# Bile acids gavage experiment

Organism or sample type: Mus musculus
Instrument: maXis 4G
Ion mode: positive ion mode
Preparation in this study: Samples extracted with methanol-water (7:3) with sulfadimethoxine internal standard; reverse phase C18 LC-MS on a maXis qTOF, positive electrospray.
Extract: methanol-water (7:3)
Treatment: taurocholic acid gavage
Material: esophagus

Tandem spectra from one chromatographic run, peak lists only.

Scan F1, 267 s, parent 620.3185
|ProductMz|relative abundance|
|---:|---:|
|134.9942|8|
|149.9533|10|
|224.9806|11|
|229.9898|10|
|274.9341|15|
|291.9358|11|
|324.1421|8|
|331.9535|20|
|349.9632|13|
|351.9722|8|
|393.1470|9|
|393.9741|28|
|415.9703|10|
|416.9502|14|
|455.9800|10|
|475.9953|19|
|477.9919|55|
|495.0201|8|
|540.0070|100|
|541.0083|14|
|558.0090|23|
|602.0173|14|

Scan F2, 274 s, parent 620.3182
|ProductMz|relative abundance|
|---:|---:|
|125.9933|11|
|184.0685|8|
|204.9694|7|
|232.1129|9|
|250.9122|9|
|285.9517|8|
|287.9506|8|
|336.9594|8|
|351.9527|10|
|354.9332|10|
|393.9710|24|
|413.9767|12|
|416.9570|8|
|455.9908|12|
|457.9805|10|
|475.9987|14|
|477.0097|9|
|477.9836|29|
|540.0050|100|
|541.0146|9|
|558.0119|32|
|559.0143|9|

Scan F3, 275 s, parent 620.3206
|ProductMz|relative abundance|
|---:|---:|
|230.1147|8|
|266.1440|9|
|267.9487|8|
|290.0055|9|
|291.9312|8|
|295.2194|9|
|333.1483|14|
|344.1394|12|
|351.9560|12|
|393.9698|21|
|413.9693|18|
|415.9623|8|
|455.2562|22|
|455.9832|19|
|456.2658|9|
|463.1954|8|
|475.9935|17|
|477.9864|46|
|496.0092|10|
|540.0064|100|
|541.0133|8|
|558.0201|24|

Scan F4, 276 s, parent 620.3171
|ProductMz|relative abundance|
|---:|---:|
|137.0969|17|
|137.1358|12|
|145.0710|11|
|179.0502|22|
|212.1116|20|
|230.1239|52|
|240.1136|11|
|266.1400|18|
|298.1171|16|
|329.9623|11|
|331.9562|13|
|333.1485|14|
|353.2354|13|
|393.9646|19|
|455.2598|50|
|455.9852|16|
|456.2709|15|
|457.9890|11|
|475.9897|17|
|477.9918|56|
|540.0049|100|
|558.0117|29|

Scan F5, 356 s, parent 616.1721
|ProductMz|relative abundance|
|---:|---:|
|97.0722|7|
|134.1051|8|
|139.1123|6|
|254.9519|6|
|337.2472|7|
|383.2210|11|
|414.9295|6|
|462.2801|11|
|463.2675|9|
|502.2894|6|
|504.2699|6|
|536.2494|7|
|543.1163|6|
|555.1820|8|
|557.1602|41|
|558.1603|16|
|559.1694|7|
|614.1808|13|
|616.1744|100|

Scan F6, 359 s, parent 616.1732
|ProductMz|relative abundance|
|---:|---:|
|224.0716|3|
|253.1375|4|
|420.0529|4|
|437.1943|4|
|439.2089|4|
|462.2590|6|
|466.8634|4|
|481.2747|4|
|484.2325|4|
|557.1557|49|
|558.1575|16|
|614.1873|8|
|616.1786|100|

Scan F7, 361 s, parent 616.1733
|ProductMz|relative abundance|
|---:|---:|
|104.1106|5|
|135.0109|6|
|167.0332|6|
|189.0470|5|
|306.0519|5|
|437.1906|19|
|438.1954|11|
|555.1686|8|
|557.0863|6|
|557.1672|40|
|558.1584|12|
|614.1978|9|
|616.1732|100|

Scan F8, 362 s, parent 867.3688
|ProductMz|relative abundance|
|---:|---:|
|437.1996|5|
|453.1651|100|
|454.1693|24|
|455.1651|12|
|456.1613|4|

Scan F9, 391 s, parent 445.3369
|ProductMz|relative abundance|
|---:|---:|
|93.0760|5|
|135.0045|9|
|135.1247|5|
|169.0426|5|
|241.0544|5|
|445.3405|100|

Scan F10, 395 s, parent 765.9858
|ProductMz|relative abundance|
|---:|---:|
|104.1115|37|
|459.2457|10|
|496.3380|5|
|518.3219|100|
|519.3229|43|
|520.3214|11|

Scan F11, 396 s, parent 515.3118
|ProductMz|relative abundance|
|---:|---:|
|104.1114|36|
|146.9837|6|
|313.2713|5|
|459.2463|100|
|460.2515|7|

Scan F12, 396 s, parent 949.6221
|ProductMz|relative abundance|
|---:|---:|
|104.1084|22|
|140.0559|5|
|184.0705|10|
|459.2437|11|
|460.2587|5|
|478.3227|6|
|496.2807|6|
|496.3402|100|
|497.3452|27|
|498.3348|8|
|518.3214|36|
|519.3262|16|
